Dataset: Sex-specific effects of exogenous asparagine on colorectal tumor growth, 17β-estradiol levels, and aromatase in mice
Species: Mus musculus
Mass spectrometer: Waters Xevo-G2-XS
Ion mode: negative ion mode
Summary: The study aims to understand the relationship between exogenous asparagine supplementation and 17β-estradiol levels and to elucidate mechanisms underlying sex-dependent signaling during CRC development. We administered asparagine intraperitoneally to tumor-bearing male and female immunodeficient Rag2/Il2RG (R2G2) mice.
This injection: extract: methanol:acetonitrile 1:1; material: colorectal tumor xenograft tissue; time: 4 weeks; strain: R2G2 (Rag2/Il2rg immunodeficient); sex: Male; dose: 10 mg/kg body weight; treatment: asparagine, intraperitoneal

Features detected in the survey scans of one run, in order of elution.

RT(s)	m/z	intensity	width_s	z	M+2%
44	774.185	1.5e4	1	-	-
44	770.004	1.4e4	1	-	-
44	341.160	1.2e4	2	-	-
44	745.504	1.5e6	2	1	-
44	769.504	1.5e6	2	1	-
44	743.487	3.5e5	2	1	-
44	745.781	4.0e4	1	-	-
44	457.308	2.9e4	1	1	-
44	741.471	2.1e4	2	1	-
44	759.515	1.3e4	3	-	-
44	717.472	9.7e4	3	1	-
44	249.149	6.7e4	1	-	-
44	429.276	3.7e4	1	1	-
44	431.293	3.6e4	1	-	-
44	369.299	2.9e4	2	1	-
44	583.255	1.6e4	2	1	-
44	248.080	1.0e4	2	-	-
45	375.231	2.0e6	1	1	-
45	401.246	6.7e5	1	1	-
45	403.262	6.5e5	2	1	-
45	764.548	3.1e5	2	1	-
45	171.138	7.4e4	1	1	-
45	319.226	7.2e4	2	1	-
45	321.241	3.2e4	2	1	-
45	728.527	2.2e4	2	-	-
45	389.245	1.4e4	1	-	-
45	343.227	1.3e4	1	-	-
45	341.269	1.3e4	1	-	-
45	835.510	1.2e4	2	1	-
45	754.535	1.1e4	1	-	-
45	434.292	1.1e4	2	-	-
45	833.498	1.1e4	2	1	-
45	736.519	2.2e6	1	1	10
45	762.534	3.8e5	1	1	-
45	419.256	3.7e5	1	1	-
45	295.227	1.3e5	2	1	-
45	297.243	1.3e5	2	1	-
45	271.226	8.8e4	3	1	-
45	299.258	7.9e4	2	1	-
45	736.797	6.2e4	1	-	-
45	157.122	2.8e4	1	-	-
45	760.516	1.9e4	2	-	-
45	313.236	1.7e4	3	1	-
45	445.270	1.6e4	1	-	-
45	734.503	1.6e4	2	1	-
45	787.510	1.6e4	2	-	-
45	726.507	1.5e4	2	-	-
45	169.121	1.3e4	1	-	-
45	789.528	1.3e4	2	-	-
45	788.521	1.3e4	1	-	-
45	241.994	1.2e4	2	-	-
45	417.241	1.3e5	2	1	-
45	391.224	1.1e5	1	-	-
45	309.169	1.1e5	2	1	-
45	904.618	5.0e4	1	1	-
45	906.632	4.8e4	2	1	21
45	722.501	3.9e4	2	1	-
45	708.489	2.7e4	2	1	-
45	878.598	2.3e4	1	1	-
45	193.159	2.2e4	1	-	-
45	202.017	1.3e4	1	-	-
45	876.587	1.1e4	1	1	-
45	653.510	1.0e4	2	1	-
45	747.519	5.8e6	2	1	12
45	463.282	3.2e6	1	1	-
45	775.548	1.6e6	1	1	7
45	333.256	1.5e6	1	1	1
45	465.297	2.8e5	1	1	-
45	747.794	2.6e5	1	-	-
45	485.267	2.2e5	1	1	-
45	719.487	2.1e5	1	1	23
45	377.245	1.7e5	1	1	-
45	792.494	1.3e5	1	-	-
45	405.276	8.3e4	1	-	-
45	627.497	6.6e4	2	1	19
45	221.154	6.5e4	1	-	-
45	509.268	5.8e4	1	-	-
45	491.314	5.5e4	1	1	-
45	489.298	4.4e4	1	1	-
45	487.281	4.0e4	1	1	-
45	761.527	2.4e4	2	-	-
45	220.145	2.0e4	2	-	-
45	407.257	1.9e4	1	-	-
45	752.518	1.9e4	2	1	-
45	691.452	1.4e4	3	1	-
45	325.272	1.2e4	2	1	-
45	449.300	1.0e4	2	-	-
45	733.498	1.0e4	2	-	-
46	461.269	2.3e6	1	1	-
46	437.267	1.6e6	1	1	2
46	435.253	9.9e5	1	1	-
46	293.173	3.2e5	2	1	-
46	447.134	1.8e5	1	1	-
46	409.236	9.6e4	1	1	-
46	241.179	8.2e4	2	-	-
46	269.210	5.2e4	3	-	-
46	243.196	2.9e4	2	1	-
46	513.277	2.8e4	1	-	-
46	187.131	2.5e4	1	-	-
46	357.154	2.2e4	2	-	-
